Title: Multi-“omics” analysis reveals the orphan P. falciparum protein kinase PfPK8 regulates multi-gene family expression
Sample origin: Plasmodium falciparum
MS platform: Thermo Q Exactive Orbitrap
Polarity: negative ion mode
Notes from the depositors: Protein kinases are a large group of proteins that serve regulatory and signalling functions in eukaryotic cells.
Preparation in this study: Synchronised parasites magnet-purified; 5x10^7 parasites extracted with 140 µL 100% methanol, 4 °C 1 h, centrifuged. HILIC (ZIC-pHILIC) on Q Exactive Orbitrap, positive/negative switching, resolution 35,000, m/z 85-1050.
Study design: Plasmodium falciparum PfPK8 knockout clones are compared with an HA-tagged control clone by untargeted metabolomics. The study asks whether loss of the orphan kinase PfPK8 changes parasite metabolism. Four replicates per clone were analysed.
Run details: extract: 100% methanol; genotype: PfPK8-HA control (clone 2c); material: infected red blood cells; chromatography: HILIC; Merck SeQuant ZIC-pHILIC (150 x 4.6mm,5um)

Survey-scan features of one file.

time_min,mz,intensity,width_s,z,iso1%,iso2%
0.16,112.986,1.2e7,9,-,-,-
0.86,112.986,1.2e7,37,-,-,-
1.06,112.986,1.2e7,11,-,-,-
1.17,112.986,1.1e7,6,-,-,-
1.30,112.986,1.2e7,8,-,-,-
1.48,112.986,1.2e7,19,-,-,-
1.99,112.986,1.2e7,23,-,-,-
2.05,112.986,1.1e7,4,-,-,-
2.11,112.986,1.1e7,10,-,-,-
2.46,112.986,1.2e7,16,-,-,-
2.54,112.986,1.2e7,7,-,-,-
2.79,112.986,1.1e7,22,-,-,-
3.52,112.986,1.2e7,28,-,-,-
3.65,773.534,2.3e7,14,1,43,-
3.65,771.518,1.5e7,13,1,46,-
3.65,745.503,1.2e7,13,1,43,-
3.65,795.519,4.3e6,12,1,51,-
3.65,767.488,2.5e6,13,1,56,-
3.65,797.533,2.5e6,13,1,47,29
3.65,759.517,1.7e6,17,-,-,-
3.65,823.549,1.0e6,14,1,59,25
3.65,85.727,7.0e5,12,-,-,-
3.66,747.519,2.7e7,14,1,44,12
3.66,769.503,9.1e6,12,1,49,-
3.66,743.488,5.2e6,13,1,44,-
3.66,719.488,1.5e6,15,1,42,21
3.66,733.503,1.4e6,13,1,37,-
3.66,821.534,1.1e6,14,1,60,-
3.66,85.951,1.1e6,13,-,-,-
3.66,757.502,7.3e5,14,-,-,-
3.68,793.503,1.2e6,13,1,52,-
3.68,460.297,5.5e5,13,2,51,-
3.69,761.528,2.1e6,19,1,47,13
3.72,782.499,1.7e6,15,-,-,-
3.72,321.211,1.6e6,13,1,19,-
3.72,809.518,1.6e6,16,-,-,-
3.72,405.263,9.9e5,15,1,21,-
3.72,403.754,9.4e5,13,2,52,-
3.74,339.200,9.3e5,14,1,28,-
3.74,832.511,5.5e5,14,-,-,-
3.75,416.761,9.3e5,13,-,-,-
3.77,811.533,3.8e6,16,-,-,-
3.77,834.529,3.6e6,16,-,-,-
3.77,808.514,3.0e6,15,-,-,-
3.77,404.761,2.1e6,15,1,25,-
3.77,265.148,1.8e6,9,1,11,-
3.77,806.498,6.0e5,16,-,-,-
3.79,784.514,5.0e6,15,1,46,-
3.79,392.761,2.5e6,14,2,43,-
3.79,311.169,2.0e6,10,1,22,4
3.79,325.185,1.9e6,12,1,23,-
3.79,758.499,1.3e6,15,-,-,-
3.79,883.535,1.3e6,15,1,59,-
3.79,391.753,1.2e6,14,2,46,-
3.79,417.769,7.8e5,14,2,50,-
3.79,1011.764,5.3e5,14,1,53,-
3.80,859.535,3.0e6,15,1,48,-
3.80,885.550,1.7e6,16,1,49,-
3.80,393.769,1.6e6,18,1,14,-
3.80,673.482,8.1e5,17,-,-,-
3.82,786.529,8.8e6,15,1,53,-
3.82,810.530,8.0e6,16,-,-,-
3.82,788.544,6.8e6,17,1,42,-
3.82,861.550,4.8e6,15,1,47,-
3.82,835.534,4.8e6,15,1,82,-
3.82,760.515,3.7e6,15,-,-,-
3.82,812.541,2.2e6,16,1,34,-
3.82,833.519,1.5e6,14,-,-,-
3.82,857.519,1.0e6,14,1,53,-
3.82,911.566,9.9e5,17,1,57,-
3.82,783.504,9.2e5,15,-,-,-
3.82,297.153,7.1e5,9,1,12,-
3.82,379.753,6.7e5,16,-,-,-
3.83,863.565,4.6e6,16,1,43,16
3.83,887.562,6.6e5,15,1,43,17
3.85,394.270,7.9e5,16,-,-,-
3.85,283.232,7.3e5,4,-,-,-
3.85,315.058,6.8e5,30,-,-,-
3.85,281.217,5.4e5,6,-,-,-
3.86,311.296,2.1e6,17,-,-,-
3.86,329.249,1.5e6,14,1,25,-
3.86,790.543,8.9e5,31,-,-,-
3.88,297.280,6.3e5,14,1,16,-
3.89,297.047,5.5e6,32,-,-,-
3.89,305.249,9.3e5,14,1,25,-
3.91,283.264,4.9e7,17,1,19,2
3.91,281.249,4.0e7,14,1,19,-
3.91,511.304,1.8e6,12,1,30,-
3.91,303.233,1.5e6,15,1,24,-
3.91,445.085,6.3e5,23,-,-,-
3.91,329.270,6.0e5,16,1,31,42
3.91,327.254,5.8e5,14,-,-,-
3.92,279.233,6.0e6,14,1,22,-
3.94,269.249,4.1e6,14,1,21,-
3.94,277.218,2.1e6,12,1,17,-
3.94,267.233,8.7e5,13,-,-,-
3.94,509.289,8.0e5,12,1,29,-
3.94,736.492,5.6e5,27,-,-,-
3.95,255.233,5.2e7,15,1,18,2
3.95,223.028,4.5e6,32,-,-,-
